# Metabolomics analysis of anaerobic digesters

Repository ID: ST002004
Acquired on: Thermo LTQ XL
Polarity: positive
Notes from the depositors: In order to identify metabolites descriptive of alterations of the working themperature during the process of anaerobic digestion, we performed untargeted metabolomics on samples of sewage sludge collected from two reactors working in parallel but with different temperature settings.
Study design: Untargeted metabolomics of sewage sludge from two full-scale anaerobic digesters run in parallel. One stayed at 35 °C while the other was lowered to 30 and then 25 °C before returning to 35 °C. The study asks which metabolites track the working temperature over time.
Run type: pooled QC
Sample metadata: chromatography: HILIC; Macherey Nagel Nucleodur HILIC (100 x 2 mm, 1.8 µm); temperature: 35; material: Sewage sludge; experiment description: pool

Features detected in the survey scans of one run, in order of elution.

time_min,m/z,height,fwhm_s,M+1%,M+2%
15.72,130.058,9.8e3,25,-,-
15.72,138.938,9.1e3,7,-,-
15.74,98.975,2.3e4,4,-,-
15.75,81.988,2.4e4,15,-,-
15.75,135.101,9.6e3,13,-,-
15.77,158.996,3.2e5,15,-,-
15.77,218.033,3.2e5,69,-,-
15.78,164.140,1.7e4,12,-,-
15.78,168.122,1.4e4,47,-,-
15.78,89.071,1.2e4,17,-,-
15.80,146.094,2.8e4,5,-,-
15.80,309.099,1.5e4,40,-,-
15.80,218.996,1.4e4,47,-,-
15.81,104.992,2.2e4,13,-,-
15.81,255.989,9.7e3,36,-,-
15.83,114.091,3.3e4,57,-,-
15.83,101.071,2.1e4,16,-,-
15.83,354.059,1.1e4,6,-,-
15.86,131.162,7.2e4,230,-,-
15.86,196.901,1.7e4,8,-,-
15.86,200.042,1.1e4,10,-,-
15.86,201.072,9.4e3,9,-,-
15.86,90.091,8.7e3,10,-,-
15.87,123.091,3.4e5,11,-,-
15.87,200.019,3.0e4,22,-,-
15.87,200.027,2.8e4,35,-,-
15.87,325.072,2.7e4,14,-,-
15.87,326.068,2.5e4,8,-,-
15.87,149.117,1.1e4,4,-,-
15.89,88.075,3.0e5,30,-,-
15.89,166.106,2.9e5,75,-,-
15.89,286.107,2.4e4,20,-,-
15.89,199.180,1.5e4,17,-,-
15.89,196.004,1.1e4,6,-,-
15.89,196.901,1.0e4,15,-,-
15.90,192.141,1.0e5,53,14,-
15.90,99.091,5.9e4,114,-,-
15.90,207.159,1.6e4,11,-,-
15.90,294.929,1.6e4,18,-,-
15.90,243.287,1.3e4,12,-,-
15.90,81.520,1.2e4,26,-,-
15.91,98.975,2.7e4,12,-,-
15.91,135.101,1.1e4,12,-,-
15.93,297.965,9.8e4,210,-,-
15.93,294.895,3.1e4,57,-,-
15.93,211.505,2.8e4,32,-,-
15.93,279.159,2.5e4,116,-,-
15.93,324.061,1.1e4,12,-,-
15.93,194.731,9.4e3,92,-,-
15.94,255.939,5.8e4,210,16,-
15.94,255.955,4.2e4,136,-,-
15.94,164.171,2.8e4,63,-,-
15.94,164.122,2.0e4,6,-,-
15.94,198.950,1.5e4,24,-,-
15.94,202.019,1.4e4,23,-,-
15.94,149.023,1.1e4,20,-,-
15.94,96.921,1.1e4,19,-,-
15.94,83.060,9.3e3,21,-,-
15.94,270.094,8.6e3,27,-,-
15.96,109.978,1.6e4,8,-,-
15.96,77.071,1.4e4,20,-,-
15.96,294.966,1.1e4,4,-,-
15.96,172.152,8.3e3,5,-,-
15.97,81.987,3.0e4,21,-,-
15.97,158.154,1.5e4,25,-,-
15.97,164.126,1.2e4,17,-,-
15.99,163.132,1.2e4,36,-,-
16.00,241.529,2.2e4,4,-,-
16.00,204.995,2.0e4,10,-,-
16.00,192.052,1.2e4,6,-,-
16.02,325.073,2.7e4,15,-,-
16.02,200.042,1.9e4,13,-,-
16.02,235.944,1.8e4,33,-,-
16.02,158.987,1.7e4,13,-,-
16.02,289.113,1.5e4,21,-,-
16.03,310.092,1.2e4,50,-,-
16.05,105.042,1.4e4,25,-,-
16.05,192.544,1.1e4,7,-,-
16.05,193.918,1.0e4,8,-,-
16.06,247.454,1.9e4,43,-,-
16.08,158.996,2.8e5,10,-,-
16.08,75.099,2.3e4,27,-,-
16.08,326.067,2.1e4,10,-,-
16.08,419.276,1.3e4,36,-,-
16.09,118.086,2.0e4,25,-,-
16.09,124.095,1.8e4,25,-,-
16.09,202.056,1.0e4,11,-,-
16.11,212.086,1.3e4,83,-,-
16.12,164.106,8.4e4,4,-,-
16.14,87.091,1.2e5,32,-,-
16.14,196.902,1.7e4,5,-,-
16.14,195.918,1.4e4,55,-,-
16.14,149.117,1.1e4,12,-,-
16.15,146.094,3.6e4,11,-,-
16.15,164.130,1.3e4,7,-,-
16.15,252.938,1.2e4,10,-,-
16.15,512.895,9.5e3,15,-,-
16.17,81.987,2.4e4,25,-,-
16.17,164.120,2.0e4,16,-,-
16.17,164.124,1.4e4,6,-,-
16.17,377.006,1.3e4,18,-,-
16.17,194.917,1.1e4,37,-,-
16.17,282.013,9.3e3,7,-,-
16.17,172.152,8.5e3,8,-,-
16.18,151.096,2.0e4,31,-,-
16.20,236.945,2.0e4,9,-,-
16.20,154.977,1.1e4,8,-,-
16.21,164.106,9.1e4,6,-,-
16.21,164.140,2.1e4,18,-,-
16.21,288.117,1.7e4,27,-,-
16.21,164.091,1.3e4,12,-,-
16.21,164.089,1.2e4,15,-,-
16.21,243.287,1.2e4,12,-,-
16.23,325.073,2.5e4,12,-,-
16.23,196.902,2.0e4,8,-,-
16.23,222.005,1.9e4,39,-,-
16.23,391.284,1.4e4,6,-,-
16.23,305.087,1.2e4,7,-,-
16.23,294.929,1.2e4,15,-,-
16.24,123.091,3.4e5,6,3,-
16.24,98.975,2.1e4,21,-,-
16.24,289.113,1.3e4,76,-,-
16.24,237.978,1.2e4,57,-,-
16.24,159.999,9.8e3,14,-,-
16.26,112.895,1.2e4,26,-,-
16.26,139.989,8.6e3,21,-,-
16.26,96.921,8.2e3,12,-,-
16.27,164.106,9.2e4,9,-,-
16.27,183.047,3.0e4,14,-,-
16.27,286.120,2.3e4,39,-,-
16.27,176.139,1.1e4,9,-,-
16.27,60.057,8.8e3,10,-,-
16.28,164.122,1.7e4,10,-,-
16.28,358.368,9.9e3,9,-,-
16.30,158.012,1.4e5,69,-,-
16.30,326.067,2.4e4,31,-,-
16.30,309.097,1.4e4,6,-,-
16.30,324.061,9.7e3,22,-,-
16.31,166.116,1.4e4,13,-,-
16.31,315.976,1.4e4,14,-,-
16.31,267.172,1.2e4,29,-,-
16.31,310.092,1.1e4,47,-,-
16.33,224.185,9.9e3,7,-,-
16.33,218.974,8.5e3,6,-,-
16.34,158.996,2.5e5,22,-,-
16.34,164.107,1.0e5,10,-,-
16.34,286.106,1.9e4,9,-,-
16.34,191.022,9.0e3,14,-,-
16.36,114.091,3.0e4,42,-,-
16.36,252.938,1.3e4,19,-,-
16.37,171.149,8.2e4,551,-,-
16.37,130.491,3.6e4,13,-,-
16.37,325.073,2.8e4,57,-,-
16.37,98.975,1.7e4,6,-,-
16.37,158.983,1.3e4,17,-,-
16.37,196.003,1.1e4,23,-,-
16.37,195.122,1.0e4,30,-,-
16.39,268.098,2.7e4,12,-,-
16.39,166.116,1.3e4,7,-,-
16.39,164.127,1.1e4,5,-,-
16.39,167.964,8.6e3,4,-,-
16.40,101.070,2.0e4,36,-,-
16.40,202.056,9.5e3,11,-,-
16.42,306.263,9.3e3,14,-,-
16.43,309.098,1.7e4,10,-,-
16.43,163.132,1.5e4,12,-,-
16.43,149.117,9.5e3,12,-,-
16.43,104.106,8.8e3,29,-,-
16.43,196.906,8.6e3,6,-,-
16.45,207.159,2.4e4,15,-,-
16.45,193.143,1.5e4,19,-,-
16.48,202.027,1.3e4,40,-,-
16.49,164.140,1.9e4,16,-,-
16.51,98.975,2.6e4,5,-,-
16.51,164.094,1.3e4,15,-,-
16.51,167.963,1.1e4,21,-,-
16.51,163.132,9.8e3,5,-,-
16.52,88.075,2.7e5,12,-,-
16.52,168.122,1.3e4,18,-,-
16.52,158.984,1.0e4,7,-,-
16.54,151.096,1.3e4,7,-,-
16.55,287.116,1.7e5,45,11,-
16.55,196.918,8.1e4,99,-,-
16.55,242.284,6.5e4,340,-,-
16.55,165.965,1.7e4,59,-,-
16.55,278.955,1.6e4,14,-,-
16.55,196.906,1.3e4,9,-,-
16.55,81.520,1.2e4,27,-,-
16.55,194.917,1.0e4,6,-,-
16.57,81.987,2.2e4,12,-,-
16.57,196.902,1.9e4,20,-,-
16.57,206.991,1.6e4,9,-,-
16.57,155.154,1.4e4,12,-,-
16.57,315.976,8.2e3,5,-,-
16.57,195.122,8.2e3,15,-,-
16.58,74.097,1.0e4,17,-,-
16.60,253.939,2.7e4,38,-,-
16.60,286.106,2.2e4,22,-,-
16.60,241.528,1.4e4,11,-,-
16.60,234.945,1.2e4,41,-,-
